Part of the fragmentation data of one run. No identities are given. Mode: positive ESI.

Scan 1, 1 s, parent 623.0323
623.032 | 100%; 602.030 | 7%; 559.023 | 9%; 558.019 | 27%; 541.999 | 9%; 541.003 | 10%; 540.005 | 88%; 477.991 | 34%; 476.990 | 7%; 475.993 | 26%; 457.986 | 10%; 455.986 | 17%; 415.971 | 11%; 413.976 | 19%; 393.970 | 26%; 371.977 | 7%; 354.955 | 7%; 331.951 | 7%; 287.950 | 7%; 228.973 | 7%; 168.005 | 7%; 125.991 | 8%

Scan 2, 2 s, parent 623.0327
623.030 | 100%; 558.017 | 29%; 541.006 | 11%; 540.006 | 100%; 478.985 | 8%; 477.991 | 38%; 475.994 | 18%; 455.984 | 22%; 415.974 | 13%; 413.978 | 11%; 393.969 | 22%; 391.984 | 10%; 351.954 | 13%; 331.955 | 8%; 311.946 | 7%; 289.941 | 9%; 287.941 | 7%; 269.936 | 10%; 248.981 | 7%; 248.913 | 10%; 247.932 | 9%; 211.921 | 8%

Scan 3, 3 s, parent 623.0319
623.034 | 83%; 621.360 | 7%; 559.021 | 7%; 558.014 | 27%; 541.004 | 13%; 540.007 | 100%; 477.990 | 38%; 475.988 | 9%; 457.979 | 7%; 455.989 | 19%; 415.968 | 11%; 414.959 | 8%; 413.976 | 10%; 393.969 | 27%; 351.956 | 12%; 331.951 | 15%; 329.949 | 7%; 310.997 | 8%; 290.002 | 7%; 269.937 | 7%; 250.909 | 7%; 125.990 | 13%

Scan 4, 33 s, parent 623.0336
623.030 | 99%; 559.018 | 13%; 558.016 | 40%; 541.012 | 10%; 540.006 | 100%; 477.994 | 29%; 475.997 | 24%; 457.987 | 17%; 455.983 | 22%; 433.994 | 8%; 416.959 | 8%; 415.975 | 24%; 413.975 | 17%; 393.971 | 20%; 391.967 | 7%; 351.957 | 8%; 331.953 | 18%; 311.943 | 9%; 289.944 | 12%; 247.932 | 9%; 210.930 | 7%; 186.959 | 8%

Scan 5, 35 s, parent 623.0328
623.034 | 100%; 559.011 | 7%; 558.018 | 35%; 541.016 | 13%; 540.060 | 8%; 540.006 | 81%; 494.004 | 7%; 477.991 | 31%; 475.994 | 16%; 457.982 | 9%; 456.986 | 7%; 455.989 | 17%; 415.973 | 13%; 413.984 | 12%; 393.974 | 18%; 353.955 | 7%; 351.962 | 14%; 331.956 | 14%; 329.963 | 7%; 291.946 | 9%; 290.924 | 8%; 289.943 | 12%

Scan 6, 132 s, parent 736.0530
732.784 | 11%; 646.016 | 18%; 645.006 | 11%; 644.141 | 8%; 644.009 | 100%; 638.859 | 13%; 624.779 | 7%; 623.835 | 9%; 608.828 | 17%; 606.143 | 12%; 551.196 | 9%; 512.916 | 12%; 506.843 | 9%; 454.927 | 13%; 448.379 | 11%; 426.754 | 14%; 423.937 | 9%; 398.802 | 8%; 388.885 | 13%; 171.061 | 11%; 167.022 | 9%; 115.034 | 11%

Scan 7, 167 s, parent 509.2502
472.731 | 15%; 458.249 | 17%; 444.213 | 15%; 430.115 | 14%; 411.796 | 17%; 316.985 | 14%; 301.170 | 21%; 300.155 | 100%; 270.081 | 16%; 247.140 | 14%; 229.122 | 14%; 228.136 | 15%; 226.102 | 16%; 221.076 | 16%; 219.149 | 14%; 219.109 | 14%; 216.141 | 14%; 215.131 | 15%; 213.119 | 15%; 203.103 | 23%; 171.111 | 14%; 155.074 | 15%

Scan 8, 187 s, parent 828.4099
828.414 | 11%; 753.054 | 9%; 712.326 | 9%; 604.686 | 10%; 587.264 | 25%; 568.263 | 9%; 553.102 | 10%; 496.182 | 9%; 489.830 | 11%; 489.202 | 29%; 488.198 | 100%; 471.172 | 10%; 342.230 | 9%; 341.144 | 10%; 307.815 | 9%; 306.210 | 9%; 284.124 | 9%; 276.114 | 21%; 242.149 | 22%; 201.127 | 9%; 197.129 | 9%; 101.069 | 9%

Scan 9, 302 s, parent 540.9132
540.920 | 33%; 538.917 | 28%; 444.925 | 12%; 382.033 | 17%; 381.032 | 90%; 380.035 | 16%; 379.032 | 100%; 354.944 | 66%; 353.953 | 38%; 352.949 | 65%; 299.093 | 9%; 282.137 | 9%; 274.025 | 14%; 266.857 | 9%; 210.066 | 55%; 202.949 | 24%; 200.952 | 29%; 195.028 | 9%; 154.009 | 18%; 153.039 | 9%; 153.001 | 30%; 146.967 | 9%

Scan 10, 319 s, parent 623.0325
623.032 | 70%; 558.013 | 22%; 541.013 | 13%; 540.005 | 100%; 478.979 | 8%; 477.993 | 37%; 475.992 | 18%; 457.985 | 10%; 455.988 | 21%; 415.974 | 15%; 393.971 | 21%; 373.971 | 10%; 371.961 | 10%; 351.957 | 8%; 331.955 | 13%; 329.967 | 8%; 311.952 | 9%; 291.937 | 9%; 289.945 | 10%; 228.926 | 8%; 204.987 | 12%; 186.960 | 10%

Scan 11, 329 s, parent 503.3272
403.233 | 8%; 354.132 | 7%; 336.174 | 9%; 327.930 | 9%; 319.194 | 9%; 312.974 | 8%; 306.144 | 7%; 294.948 | 9%; 282.174 | 8%; 280.194 | 8%; 261.167 | 11%; 260.163 | 74%; 260.107 | 9%; 246.177 | 12%; 245.173 | 26%; 244.168 | 100%; 228.044 | 7%; 198.052 | 7%; 145.949 | 8%; 137.968 | 9%; 117.090 | 12%; 81.066 | 8%

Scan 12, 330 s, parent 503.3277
470.198 | 11%; 435.160 | 13%; 411.123 | 12%; 406.088 | 12%; 390.922 | 12%; 387.201 | 13%; 344.934 | 12%; 329.118 | 12%; 322.877 | 12%; 309.933 | 13%; 294.900 | 13%; 293.900 | 15%; 269.073 | 12%; 261.166 | 22%; 260.167 | 72%; 246.894 | 13%; 246.176 | 17%; 245.170 | 24%; 244.169 | 100%; 149.010 | 12%; 130.999 | 12%; 120.045 | 14%

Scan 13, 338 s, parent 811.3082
808.421 | 4%; 724.013 | 3%; 720.988 | 4%; 570.098 | 3%; 509.702 | 5%; 451.199 | 4%; 428.137 | 5%; 427.140 | 7%; 426.135 | 12%; 425.137 | 100%; 416.071 | 4%; 415.268 | 3%; 410.164 | 7%; 409.159 | 11%; 342.953 | 3%; 283.196 | 4%; 277.982 | 5%; 256.984 | 3%; 195.136 | 4%; 179.118 | 5%; 175.950 | 6%; 131.000 | 4%

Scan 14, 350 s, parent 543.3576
474.021 | 7%; 453.183 | 13%; 431.180 | 7%; 409.154 | 7%; 397.260 | 10%; 396.040 | 7%; 287.181 | 15%; 287.133 | 8%; 286.225 | 12%; 286.181 | 45%; 280.267 | 9%; 259.190 | 29%; 258.186 | 100%; 257.108 | 9%; 234.214 | 10%; 202.087 | 7%; 195.100 | 9%; 181.055 | 7%; 175.063 | 9%; 133.069 | 7%; 117.090 | 11%; 93.010 | 9%

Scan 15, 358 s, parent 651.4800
557.942 | 8%; 543.115 | 11%; 443.141 | 8%; 418.178 | 9%; 399.207 | 8%; 375.186 | 11%; 339.762 | 8%; 339.259 | 9%; 339.154 | 11%; 338.236 | 32%; 337.276 | 18%; 337.235 | 100%; 336.221 | 10%; 335.827 | 8%; 335.252 | 9%; 335.218 | 9%; 328.664 | 8%; 276.238 | 8%; 264.269 | 9%; 264.085 | 9%; 138.055 | 10%; 81.068 | 9%

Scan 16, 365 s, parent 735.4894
577.269 | 4%; 455.029 | 4%; 440.206 | 5%; 439.203 | 5%; 438.253 | 4%; 438.197 | 48%; 437.194 | 100%; 421.518 | 3%; 361.989 | 4%; 339.147 | 3%; 323.312 | 5%; 317.028 | 4%; 235.161 | 4%; 184.072 | 9%; 176.040 | 4%; 151.007 | 3%; 139.030 | 4%; 124.998 | 3%; 118.095 | 4%; 115.951 | 3%; 93.983 | 3%; 86.094 | 4%

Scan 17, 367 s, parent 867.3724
735.957 | 5%; 732.967 | 4%; 605.585 | 4%; 551.140 | 4%; 464.062 | 4%; 457.199 | 4%; 455.165 | 9%; 454.167 | 25%; 453.246 | 4%; 453.166 | 100%; 452.183 | 5%; 451.296 | 4%; 438.194 | 10%; 437.194 | 10%; 437.127 | 4%; 429.159 | 4%; 321.282 | 4%; 300.218 | 5%; 290.871 | 5%; 282.942 | 4%; 267.276 | 5%; 202.980 | 4%

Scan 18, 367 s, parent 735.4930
644.003 | 7%; 453.156 | 4%; 439.197 | 6%; 438.198 | 36%; 437.192 | 100%; 425.842 | 5%; 415.207 | 3%; 327.134 | 3%; 325.313 | 3%; 324.312 | 4%; 324.151 | 3%; 323.304 | 12%; 318.147 | 3%; 196.129 | 4%; 190.019 | 3%; 184.072 | 7%; 175.130 | 4%; 139.032 | 4%; 129.100 | 4%; 118.095 | 4%; 101.059 | 4%; 89.106 | 4%

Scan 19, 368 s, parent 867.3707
791.045 | 8%; 784.835 | 8%; 681.067 | 9%; 643.071 | 12%; 634.660 | 9%; 605.548 | 10%; 459.172 | 10%; 457.202 | 10%; 454.227 | 8%; 454.171 | 52%; 453.170 | 100%; 438.192 | 11%; 437.193 | 11%; 418.698 | 10%; 393.189 | 8%; 371.019 | 9%; 299.305 | 8%; 242.940 | 8%; 236.994 | 8%; 228.130 | 12%; 208.963 | 12%; 187.027 | 11%

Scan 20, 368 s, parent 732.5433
715.511 | 12%; 644.022 | 11%; 601.010 | 7%; 588.816 | 8%; 500.205 | 7%; 467.181 | 6%; 438.766 | 6%; 438.196 | 23%; 437.194 | 100%; 428.118 | 8%; 322.912 | 6%; 316.737 | 7%; 302.948 | 6%; 277.237 | 6%; 234.176 | 8%; 233.232 | 8%; 233.182 | 7%; 206.062 | 8%; 184.071 | 14%; 175.134 | 12%; 151.009 | 7%; 115.075 | 6%

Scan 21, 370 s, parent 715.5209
589.995 | 4%; 577.522 | 11%; 576.510 | 5%; 463.969 | 6%; 350.230 | 5%; 317.811 | 5%; 316.002 | 4%; 314.784 | 4%; 301.309 | 5%; 300.863 | 4%; 300.309 | 32%; 299.306 | 100%; 299.244 | 4%; 283.287 | 7%; 282.279 | 33%; 280.257 | 4%; 251.192 | 4%; 233.175 | 5%; 208.199 | 4%; 169.014 | 5%; 117.089 | 11%; 109.099 | 6%

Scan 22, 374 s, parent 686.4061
614.039 | 10%; 547.479 | 11%; 466.172 | 9%; 438.155 | 8%; 437.198 | 9%; 417.739 | 7%; 360.821 | 11%; 339.041 | 9%; 335.219 | 14%; 327.915 | 11%; 322.948 | 7%; 310.759 | 8%; 294.183 | 8%; 289.896 | 9%; 273.203 | 28%; 272.200 | 100%; 271.197 | 7%; 270.183 | 9%; 262.124 | 8%; 194.021 | 12%; 155.032 | 11%; 135.083 | 11%

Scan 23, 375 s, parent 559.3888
290.245 | 2%; 290.202 | 4%; 289.200 | 19%; 288.196 | 97%; 274.209 | 2%; 273.204 | 27%; 272.202 | 100%; 262.285 | 2%; 253.886 | 3%; 223.902 | 2%

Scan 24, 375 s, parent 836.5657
762.251 | 9%; 742.194 | 9%; 699.003 | 9%; 568.410 | 8%; 565.377 | 15%; 525.007 | 8%; 378.133 | 10%; 347.219 | 8%; 313.266 | 8%; 297.100 | 8%; 295.182 | 34%; 294.182 | 100%; 290.203 | 8%; 289.194 | 9%; 288.202 | 8%; 280.343 | 11%; 274.211 | 12%; 273.196 | 12%; 272.201 | 19%; 258.861 | 10%; 243.005 | 8%; 185.081 | 9%

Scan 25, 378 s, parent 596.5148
500.001 | 14%; 466.258 | 10%; 438.201 | 11%; 414.977 | 12%; 390.164 | 11%; 358.823 | 11%; 326.349 | 10%; 325.322 | 27%; 311.180 | 10%; 309.236 | 10%; 308.292 | 13%; 288.194 | 12%; 273.202 | 17%; 273.076 | 9%; 272.248 | 13%; 272.199 | 100%; 270.176 | 10%; 265.168 | 11%; 250.181 | 11%; 249.751 | 11%; 246.985 | 9%; 125.093 | 13%

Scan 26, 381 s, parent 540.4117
482.305 | 12%; 481.167 | 13%; 403.229 | 12%; 372.215 | 14%; 353.163 | 10%; 339.220 | 11%; 335.201 | 10%; 289.027 | 12%; 288.193 | 12%; 273.204 | 24%; 272.202 | 100%; 271.226 | 9%; 268.737 | 12%; 263.161 | 10%; 239.021 | 11%; 235.128 | 13%; 234.181 | 14%; 202.115 | 10%; 195.031 | 15%; 166.989 | 13%; 145.052 | 11%; 112.988 | 12%

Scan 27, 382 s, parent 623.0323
623.031 | 100%; 563.355 | 7%; 558.017 | 37%; 541.015 | 14%; 540.006 | 72%; 477.989 | 40%; 476.994 | 9%; 475.992 | 27%; 455.990 | 32%; 415.971 | 20%; 413.979 | 18%; 393.975 | 20%; 352.939 | 8%; 351.956 | 14%; 333.941 | 7%; 331.950 | 11%; 291.941 | 8%; 289.940 | 9%; 269.940 | 12%; 243.942 | 8%; 202.072 | 7%; 125.992 | 12%

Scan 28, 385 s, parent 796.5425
796.553 | 100%; 793.507 | 36%; 782.598 | 36%; 777.019 | 34%; 770.599 | 31%; 703.081 | 29%; 703.028 | 29%; 701.395 | 36%; 644.004 | 36%; 630.845 | 29%; 613.019 | 33%; 573.711 | 31%; 543.041 | 31%; 497.040 | 33%; 385.177 | 30%; 379.281 | 28%; 349.021 | 29%; 337.227 | 36%; 228.914 | 41%; 169.026 | 31%; 156.958 | 39%; 149.015 | 36%

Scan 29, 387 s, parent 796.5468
796.542 | 100%; 778.510 | 30%; 740.272 | 23%; 720.929 | 24%; 705.302 | 28%; 698.382 | 34%; 675.175 | 30%; 591.071 | 25%; 583.186 | 32%; 552.700 | 28%; 474.357 | 31%; 451.178 | 23%; 437.202 | 25%; 411.997 | 24%; 400.936 | 23%; 390.199 | 22%; 335.321 | 32%; 325.317 | 28%; 226.946 | 25%; 184.071 | 38%; 169.019 | 22%; 117.092 | 39%

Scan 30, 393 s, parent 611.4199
535.991 | 11%; 516.145 | 10%; 502.137 | 10%; 481.158 | 10%; 411.208 | 9%; 322.277 | 10%; 314.213 | 78%; 313.358 | 10%; 313.238 | 18%; 300.223 | 9%; 299.217 | 25%; 298.216 | 100%; 296.195 | 10%; 288.858 | 11%; 287.229 | 15%; 284.168 | 14%; 282.276 | 12%; 239.089 | 10%; 215.986 | 13%; 196.101 | 12%; 133.060 | 12%; 83.047 | 14%

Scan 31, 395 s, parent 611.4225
593.084 | 7%; 462.125 | 8%; 316.316 | 7%; 315.208 | 23%; 315.158 | 9%; 314.211 | 56%; 313.769 | 8%; 313.243 | 7%; 300.283 | 7%; 300.224 | 10%; 299.218 | 11%; 298.214 | 100%; 296.196 | 8%; 295.798 | 8%; 279.120 | 7%; 248.029 | 7%; 234.293 | 8%; 172.080 | 7%; 162.050 | 8%; 155.015 | 7%; 120.045 | 8%; 76.953 | 6%

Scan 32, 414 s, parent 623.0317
623.033 | 26%; 558.014 | 16%; 540.003 | 18%; 477.990 | 6%; 415.976 | 6%; 413.986 | 4%; 394.010 | 5%; 393.968 | 12%; 373.958 | 4%; 351.954 | 4%; 334.931 | 3%; 331.951 | 4%; 329.344 | 4%; 328.341 | 17%; 328.221 | 4%; 327.378 | 5%; 327.337 | 100%; 324.230 | 6%; 319.224 | 8%; 311.310 | 4%; 310.311 | 12%; 308.300 | 5%

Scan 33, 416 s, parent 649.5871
539.822 | 5%; 434.087 | 5%; 426.857 | 6%; 421.069 | 6%; 356.173 | 7%; 354.358 | 19%; 353.426 | 5%; 353.352 | 100%; 353.260 | 6%; 351.823 | 6%; 350.321 | 5%; 337.363 | 5%; 337.325 | 10%; 336.331 | 20%; 320.243 | 6%; 319.224 | 10%; 316.133 | 5%; 301.087 | 6%; 219.177 | 5%; 217.763 | 5%; 179.019 | 5%; 133.083 | 6%

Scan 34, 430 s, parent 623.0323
623.031 | 100%; 558.019 | 28%; 540.999 | 11%; 540.006 | 51%; 477.991 | 19%; 457.983 | 9%; 455.986 | 14%; 415.975 | 14%; 413.972 | 11%; 393.973 | 13%; 343.219 | 8%; 333.948 | 9%; 329.958 | 12%; 323.246 | 9%; 322.243 | 15%; 321.243 | 13%; 309.953 | 12%; 291.938 | 11%; 289.943 | 10%; 275.749 | 10%; 268.933 | 11%; 267.946 | 10%

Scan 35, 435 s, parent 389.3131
389.311 | 100%; 351.186 | 6%; 332.151 | 8%; 300.204 | 9%; 294.845 | 4%; 281.059 | 7%; 247.234 | 9%; 225.054 | 8%; 219.757 | 10%; 218.162 | 9%; 200.879 | 5%; 198.967 | 6%; 182.048 | 8%; 181.960 | 4%; 177.054 | 8%; 161.863 | 7%; 155.069 | 5%; 142.051 | 13%; 137.008 | 4%; 106.069 | 7%; 103.002 | 4%

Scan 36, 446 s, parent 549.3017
385.228 | 10%; 381.180 | 14%; 380.178 | 50%; 379.170 | 100%; 379.119 | 15%; 363.791 | 11%; 346.304 | 11%; 344.221 | 10%; 327.299 | 13%; 319.229 | 10%; 233.111 | 10%; 209.112 | 12%; 200.865 | 12%; 185.092 | 10%; 184.071 | 10%; 167.109 | 13%; 165.096 | 10%; 156.078 | 11%; 149.022 | 12%; 144.065 | 11%; 111.042 | 16%; 104.989 | 22%

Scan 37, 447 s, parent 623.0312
623.027 | 94%; 558.016 | 51%; 541.005 | 19%; 540.114 | 10%; 540.005 | 100%; 495.994 | 10%; 477.989 | 63%; 475.989 | 20%; 416.953 | 9%; 415.972 | 32%; 413.979 | 10%; 331.952 | 16%; 329.970 | 11%; 320.227 | 18%; 319.224 | 35%; 290.919 | 13%; 289.957 | 11%; 287.943 | 12%; 263.939 | 11%; 186.832 | 10%; 184.072 | 11%; 125.990 | 19%

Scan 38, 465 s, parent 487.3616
487.361 | 100%; 444.791 | 10%; 442.158 | 11%; 428.920 | 12%; 371.164 | 10%; 359.248 | 8%; 352.244 | 8%; 343.242 | 12%; 340.310 | 12%; 321.257 | 12%; 312.144 | 12%; 306.160 | 8%; 297.242 | 9%; 291.183 | 14%; 282.969 | 13%; 251.116 | 8%; 242.283 | 8%; 233.099 | 10%; 225.167 | 11%; 211.002 | 8%; 205.118 | 9%; 112.041 | 12%

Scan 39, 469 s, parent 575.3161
575.312 | 15%; 557.295 | 6%; 516.375 | 7%; 414.406 | 9%; 405.195 | 6%; 391.331 | 7%; 380.175 | 31%; 379.171 | 100%; 367.212 | 8%; 318.892 | 9%; 274.177 | 8%; 264.269 | 8%; 248.737 | 6%; 233.109 | 9%; 215.102 | 7%; 167.035 | 8%; 137.092 | 8%; 133.083 | 7%; 132.012 | 8%; 121.073 | 7%; 104.991 | 6%; 85.098 | 10%

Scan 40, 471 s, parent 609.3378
609.343 | 100%; 607.388 | 7%; 607.311 | 7%; 606.570 | 8%; 484.719 | 6%; 455.106 | 6%; 383.194 | 6%; 380.185 | 6%; 369.358 | 8%; 352.253 | 8%; 343.228 | 11%; 321.245 | 6%; 308.311 | 8%; 288.237 | 7%; 272.918 | 7%; 251.129 | 6%; 245.036 | 16%; 224.968 | 6%; 184.063 | 7%; 173.012 | 7%; 124.998 | 7%; 90.061 | 9%

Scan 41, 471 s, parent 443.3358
443.335 | 100%; 398.850 | 11%; 362.220 | 9%; 359.211 | 9%; 351.224 | 12%; 342.332 | 13%; 340.325 | 21%; 328.272 | 9%; 323.084 | 9%; 300.290 | 10%; 284.262 | 11%; 275.139 | 9%; 253.190 | 10%; 203.948 | 15%; 184.176 | 12%; 184.074 | 10%; 182.105 | 11%; 179.046 | 8%; 140.111 | 12%; 125.133 | 10%; 111.057 | 9%; 110.108 | 10%

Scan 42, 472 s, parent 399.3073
399.309 | 100%; 397.323 | 6%; 382.121 | 6%; 381.340 | 9%; 336.330 | 9%; 329.234 | 6%; 311.306 | 8%; 310.314 | 8%; 281.133 | 8%; 264.269 | 8%; 255.231 | 7%; 241.149 | 7%; 239.239 | 9%; 189.193 | 8%; 184.074 | 16%; 165.986 | 7%; 151.107 | 7%; 147.116 | 6%; 126.963 | 9%; 121.106 | 8%; 93.070 | 11%; 78.027 | 7%

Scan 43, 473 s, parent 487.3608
487.362 | 100%; 425.261 | 10%; 413.250 | 10%; 355.217 | 9%; 354.363 | 11%; 326.128 | 8%; 323.023 | 10%; 256.010 | 17%; 252.925 | 12%; 233.099 | 9%; 229.155 | 10%; 215.085 | 13%; 204.075 | 14%; 189.111 | 13%; 187.041 | 9%; 180.985 | 10%; 159.030 | 13%; 138.092 | 11%; 136.922 | 11%; 136.049 | 12%; 135.076 | 16%; 84.079 | 13%

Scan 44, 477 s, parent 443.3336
443.335 | 100%; 419.993 | 7%; 400.185 | 9%; 367.334 | 7%; 340.320 | 10%; 284.278 | 7%; 283.263 | 9%; 273.102 | 7%; 261.175 | 7%; 252.274 | 10%; 235.082 | 7%; 218.195 | 7%; 198.091 | 9%; 189.034 | 8%; 157.006 | 7%; 145.964 | 7%; 135.111 | 7%; 128.048 | 9%; 109.094 | 8%; 108.081 | 8%; 98.983 | 10%; 96.086 | 9%

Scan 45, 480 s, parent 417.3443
417.347 | 100%; 337.202 | 13%; 321.008 | 11%; 238.238 | 10%; 226.156 | 8%; 210.965 | 6%; 184.071 | 13%; 182.088 | 7%; 175.149 | 8%; 170.984 | 7%; 165.052 | 9%; 155.084 | 7%; 148.082 | 11%; 139.030 | 9%; 136.074 | 14%; 135.079 | 12%; 133.097 | 6%; 123.116 | 9%; 121.077 | 6%; 119.084 | 12%; 119.048 | 12%; 105.073 | 9%

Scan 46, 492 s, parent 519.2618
519.262 | 100%; 517.371 | 9%; 501.395 | 9%; 486.322 | 9%; 429.124 | 9%; 365.178 | 9%; 363.235 | 11%; 324.333 | 9%; 316.940 | 11%; 309.111 | 9%; 308.113 | 10%; 307.104 | 9%; 286.182 | 9%; 285.258 | 9%; 227.021 | 13%; 212.104 | 10%; 209.101 | 9%; 171.106 | 10%; 166.165 | 11%; 163.016 | 9%; 110.104 | 9%; 85.101 | 10%

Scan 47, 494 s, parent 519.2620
519.260 | 100%; 464.822 | 8%; 455.335 | 10%; 453.504 | 12%; 428.390 | 9%; 389.356 | 10%; 364.183 | 18%; 363.171 | 15%; 327.652 | 10%; 309.992 | 10%; 309.212 | 11%; 308.147 | 13%; 307.120 | 9%; 286.181 | 11%; 226.120 | 9%; 184.074 | 8%; 153.132 | 12%; 141.072 | 10%; 127.033 | 9%; 124.989 | 11%; 123.116 | 9%; 107.083 | 13%

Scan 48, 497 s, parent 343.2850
343.283 | 100%; 341.387 | 21%; 325.156 | 9%; 324.225 | 14%; 301.145 | 13%; 268.213 | 14%; 266.133 | 25%; 264.263 | 21%; 257.131 | 14%; 240.230 | 15%; 233.992 | 14%; 190.880 | 11%; 188.076 | 25%; 184.069 | 17%; 176.095 | 22%; 165.129 | 24%; 105.030 | 11%; 81.070 | 30%

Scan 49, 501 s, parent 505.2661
503.405 | 10%; 503.283 | 19%; 432.196 | 10%; 411.238 | 8%; 343.219 | 9%; 317.102 | 8%; 230.080 | 9%; 177.165 | 18%; 176.066 | 11%; 175.034 | 10%; 174.038 | 9%; 162.070 | 12%; 140.066 | 9%; 138.049 | 38%; 137.133 | 10%; 136.052 | 100%; 124.110 | 9%; 112.075 | 10%; 99.100 | 9%; 96.134 | 10%; 84.041 | 11%; 83.049 | 13%

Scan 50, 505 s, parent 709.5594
707.443 | 3%; 381.287 | 11%; 380.346 | 2%; 380.284 | 22%; 379.282 | 86%; 355.271 | 3%; 354.270 | 23%; 353.267 | 100%; 184.073 | 6%

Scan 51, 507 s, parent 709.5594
706.628 | 2%; 381.287 | 4%; 380.286 | 18%; 379.282 | 87%; 355.278 | 3%; 354.269 | 17%; 353.266 | 100%; 351.250 | 2%

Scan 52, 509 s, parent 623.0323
623.034 | 100%; 620.895 | 15%; 558.016 | 22%; 540.107 | 9%; 540.008 | 88%; 477.995 | 22%; 475.992 | 20%; 455.982 | 19%; 415.969 | 24%; 414.963 | 9%; 413.980 | 18%; 411.413 | 11%; 393.971 | 13%; 390.038 | 10%; 373.961 | 21%; 310.931 | 9%; 290.923 | 10%; 270.912 | 9%; 269.932 | 14%; 264.273 | 17%; 184.068 | 16%; 117.054 | 13%

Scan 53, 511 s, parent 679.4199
679.417 | 100%; 677.403 | 14%; 663.458 | 22%; 552.335 | 15%; 551.325 | 15%; 491.037 | 12%; 473.251 | 11%; 381.356 | 14%; 380.285 | 23%; 379.287 | 18%; 363.075 | 14%; 353.268 | 32%; 350.274 | 12%; 325.208 | 17%; 321.242 | 24%; 321.190 | 14%; 283.076 | 11%; 267.257 | 11%; 237.144 | 11%; 221.147 | 12%; 205.073 | 14%; 160.132 | 12%

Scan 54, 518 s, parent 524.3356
360.210 | 8%; 290.208 | 8%; 289.197 | 37%; 288.307 | 7%; 288.195 | 100%; 284.264 | 7%; 277.257 | 9%; 269.073 | 7%; 253.085 | 8%; 242.287 | 8%; 221.153 | 7%; 201.093 | 8%; 199.138 | 10%; 162.052 | 9%; 160.039 | 8%; 159.062 | 10%; 137.133 | 9%; 122.068 | 9%; 116.049 | 8%; 107.994 | 8%; 107.083 | 7%; 105.064 | 8%

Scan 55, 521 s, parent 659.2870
659.290 | 100%; 657.346 | 14%; 638.311 | 11%; 621.421 | 12%; 585.480 | 11%; 566.568 | 12%; 551.321 | 22%; 521.459 | 19%; 502.512 | 16%; 495.385 | 12%; 452.184 | 12%; 348.261 | 11%; 338.020 | 13%; 331.181 | 12%; 271.187 | 13%; 260.158 | 10%; 198.861 | 11%; 184.074 | 13%; 182.118 | 13%; 161.130 | 15%; 114.054 | 12%; 104.993 | 11%

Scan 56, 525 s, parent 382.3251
336.370 | 28%; 321.328 | 28%; 312.221 | 32%; 282.314 | 27%; 268.170 | 28%; 264.265 | 33%; 228.148 | 33%; 214.119 | 55%; 187.098 | 41%; 186.091 | 36%; 184.070 | 29%; 172.075 | 100%; 164.149 | 29%; 159.070 | 44%; 151.070 | 31%; 125.977 | 30%; 121.022 | 27%; 117.036 | 27%; 116.053 | 31%; 111.113 | 29%; 107.085 | 29%; 81.068 | 32%

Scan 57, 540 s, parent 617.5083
617.512 | 100%; 615.577 | 54%; 615.476 | 34%; 558.004 | 36%; 540.003 | 75%; 539.956 | 46%; 477.986 | 49%; 475.999 | 36%; 461.374 | 35%; 455.981 | 59%; 416.952 | 39%; 413.979 | 45%; 395.969 | 38%; 377.280 | 35%; 333.181 | 41%; 328.272 | 36%; 264.269 | 42%; 262.070 | 36%; 213.110 | 33%; 208.007 | 34%; 205.079 | 38%; 149.948 | 42%

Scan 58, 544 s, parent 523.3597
523.360 | 100%; 444.984 | 14%; 420.143 | 14%; 411.884 | 13%; 390.191 | 16%; 363.966 | 14%; 346.356 | 14%; 313.271 | 25%; 265.323 | 15%; 246.167 | 13%; 234.196 | 17%; 212.108 | 13%; 211.092 | 23%; 201.186 | 15%; 195.122 | 13%; 193.872 | 13%; 161.090 | 16%; 153.080 | 13%; 136.824 | 13%; 123.113 | 13%; 121.095 | 16%; 89.058 | 15%

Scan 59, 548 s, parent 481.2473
481.247 | 100%; 478.319 | 7%; 461.258 | 7%; 442.857 | 7%; 441.310 | 11%; 425.188 | 23%; 340.315 | 8%; 326.283 | 8%; 309.124 | 8%; 301.004 | 8%; 275.078 | 9%; 265.132 | 7%; 242.284 | 9%; 223.099 | 7%; 223.013 | 8%; 211.077 | 7%; 195.100 | 6%; 167.078 | 6%; 167.006 | 7%; 159.090 | 7%; 155.143 | 7%; 108.089 | 7%

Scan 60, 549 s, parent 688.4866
686.437 | 55%; 685.430 | 100%; 589.487 | 16%; 563.378 | 22%; 551.499 | 46%; 550.485 | 15%; 549.484 | 39%; 548.474 | 19%; 547.470 | 54%; 381.292 | 48%; 332.295 | 19%; 328.230 | 25%; 327.230 | 17%; 326.110 | 16%; 305.250 | 15%; 215.157 | 14%; 204.163 | 16%; 186.125 | 28%; 184.074 | 24%; 175.131 | 31%; 139.079 | 19%; 109.104 | 15%

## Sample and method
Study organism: Homo sapiens
Mass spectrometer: maXis
Study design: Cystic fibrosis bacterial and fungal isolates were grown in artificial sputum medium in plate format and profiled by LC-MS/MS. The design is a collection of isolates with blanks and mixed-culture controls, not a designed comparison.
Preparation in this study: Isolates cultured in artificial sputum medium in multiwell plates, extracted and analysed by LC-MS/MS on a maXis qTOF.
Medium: artificial sputum medium
Material: culture
Title: CF Strains ASM Media
